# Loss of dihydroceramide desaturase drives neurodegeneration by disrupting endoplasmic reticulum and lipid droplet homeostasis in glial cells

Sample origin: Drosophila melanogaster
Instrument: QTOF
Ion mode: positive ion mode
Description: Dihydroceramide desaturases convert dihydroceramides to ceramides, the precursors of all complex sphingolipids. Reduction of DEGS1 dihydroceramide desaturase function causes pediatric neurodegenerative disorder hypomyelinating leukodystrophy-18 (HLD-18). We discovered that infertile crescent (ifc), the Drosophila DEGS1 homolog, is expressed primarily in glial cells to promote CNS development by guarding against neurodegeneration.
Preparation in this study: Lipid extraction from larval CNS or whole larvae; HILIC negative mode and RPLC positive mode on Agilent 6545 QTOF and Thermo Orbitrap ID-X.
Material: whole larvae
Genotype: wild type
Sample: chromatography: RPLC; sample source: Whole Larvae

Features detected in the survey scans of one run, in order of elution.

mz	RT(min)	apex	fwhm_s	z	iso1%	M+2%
355.242	3.95	2.8e3	94	-	-	-
417.332	3.96	2.2e3	7	-	-	-
445.363	3.97	5.5e3	6	1	28	-
431.349	3.97	4.8e3	5	1	32	-
148.061	3.97	4.5e3	5	-	-	-
737.491	3.97	4.0e3	4	1	38	-
482.324	3.97	3.7e3	7	-	-	-
279.159	3.97	2.7e3	7	1	22	-
473.322	3.97	1.8e3	5	-	-	-
416.313	3.97	1.5e3	4	-	-	-
102.055	3.98	2.5e3	5	-	-	-
411.358	3.98	1.4e3	7	-	-	-
149.024	3.98	7.0e3	6	1	12	-
650.222	3.99	1.4e3	5	-	-	-
142.118	4.00	2.1e3	175	-	-	-
311.258	4.00	1.7e3	6	-	-	-
474.260	4.01	2.2e3	6	-	-	-
532.384	4.02	7.3e3	5	1	32	8
1016.602	4.04	1.4e3	7	-	-	-
878.116	4.08	1.6e3	3	-	-	-
488.358	4.09	7.5e3	5	1	32	-
136.075	4.09	1.3e3	14	-	-	-
370.260	4.12	1.8e3	10	1	32	-
502.318	4.16	1.9e3	6	1	39	-
957.747	4.16	1.3e3	7	-	-	-
444.332	4.17	8.4e3	5	1	26	8
114.091	4.18	1.8e3	16	-	-	-
555.293	4.21	5.7e3	6	1	29	9
573.304	4.21	2.8e3	6	1	29	-
478.293	4.22	8.1e3	5	1	26	7
595.285	4.22	1.7e3	6	1	26	-
88.087	4.22	1.7e3	43	-	-	-
400.307	4.24	4.4e3	5	1	33	-
482.324	4.25	7.0e3	6	1	23	-
581.309	4.26	6.7e3	6	1	33	11
621.300	4.26	3.9e3	5	1	28	-
502.346	4.26	1.7e3	7	-	-	-
372.347	4.26	1.6e3	5	-	-	-
797.262	4.26	1.4e3	6	-	-	-
599.319	4.27	8.2e3	6	1	34	-
498.283	4.27	1.6e3	5	-	-	-
542.322	4.27	1.5e3	6	1	52	-
524.298	4.29	9.0e3	6	-	-	-
474.146	4.29	1.7e3	5	1	36	-
508.340	4.29	1.4e3	6	1	33	-
371.199	4.30	6.4e3	5	1	23	-
368.261	4.30	1.4e3	65	-	-	-
356.283	4.31	3.3e3	7	-	-	-
525.302	4.32	2.5e3	6	1	32	-
357.299	4.33	1.9e3	11	1	38	-
412.342	4.34	5.8e3	7	-	-	-
417.332	4.34	3.4e3	10	1	36	15
397.292	4.34	3.1e3	8	1	25	-
480.336	4.35	2.3e3	6	2	56	-
460.399	4.35	2.2e3	6	-	-	-
391.325	4.35	1.4e3	6	-	-	-
942.636	4.36	1.5e3	7	-	-	-
373.295	4.37	4.7e3	6	1	29	-
411.251	4.37	4.3e3	6	1	32	-
474.415	4.37	3.8e3	6	1	36	-
355.284	4.37	6.0e3	6	-	-	-
390.322	4.37	4.8e3	7	-	-	-
413.347	4.37	1.6e3	12	-	-	-
281.249	4.39	1.5e3	9	-	-	-
422.230	4.41	7.2e3	6	1	27	-
428.312	4.41	2.3e3	7	1	27	-
485.395	4.42	5.1e3	5	1	30	-
898.609	4.42	3.5e3	7	1	56	25
458.323	4.42	3.1e3	6	2	60	-
471.379	4.42	1.7e3	7	-	-	-
266.928	4.42	1.6e3	142	-	-	-
457.364	4.42	1.4e3	5	-	-	-
398.327	4.42	6.9e3	7	-	-	-
330.336	4.44	1.4e3	5	-	-	-
854.583	4.48	8.2e3	7	1	51	-
436.310	4.48	3.0e3	6	2	46	-
569.302	4.50	4.6e3	6	1	37	14
394.306	4.50	2.7e3	5	-	-	-
591.284	4.50	2.5e3	5	1	28	-
239.967	4.52	2.7e3	189	-	-	-
392.280	4.57	1.9e3	6	-	-	-
326.379	4.57	3.2e3	6	1	31	-
281.051	4.57	2.2e3	5	1	32	23
389.112	4.58	1.0e4	5	1	38	19
411.094	4.58	5.0e3	6	1	43	22
207.032	4.58	3.1e3	5	-	-	-
223.064	4.59	6.8e3	5	1	22	15
297.083	4.59	6.3e3	5	1	32	19
427.068	4.59	3.7e3	5	1	32	26
371.102	4.59	2.9e3	5	-	-	-
149.045	4.61	2.3e3	5	-	-	-
599.319	4.62	4.3e3	7	1	37	15
302.305	4.62	1.4e3	8	-	-	-
394.257	4.62	2.4e3	11	-	-	-
621.300	4.62	2.4e3	6	1	35	-
339.289	4.62	1.4e3	8	-	-	-
372.275	4.63	3.2e3	10	-	-	-
508.340	4.64	2.8e3	6	1	31	-
355.283	4.64	1.6e3	6	-	-	-
957.665	4.64	1.4e3	2	-	-	-
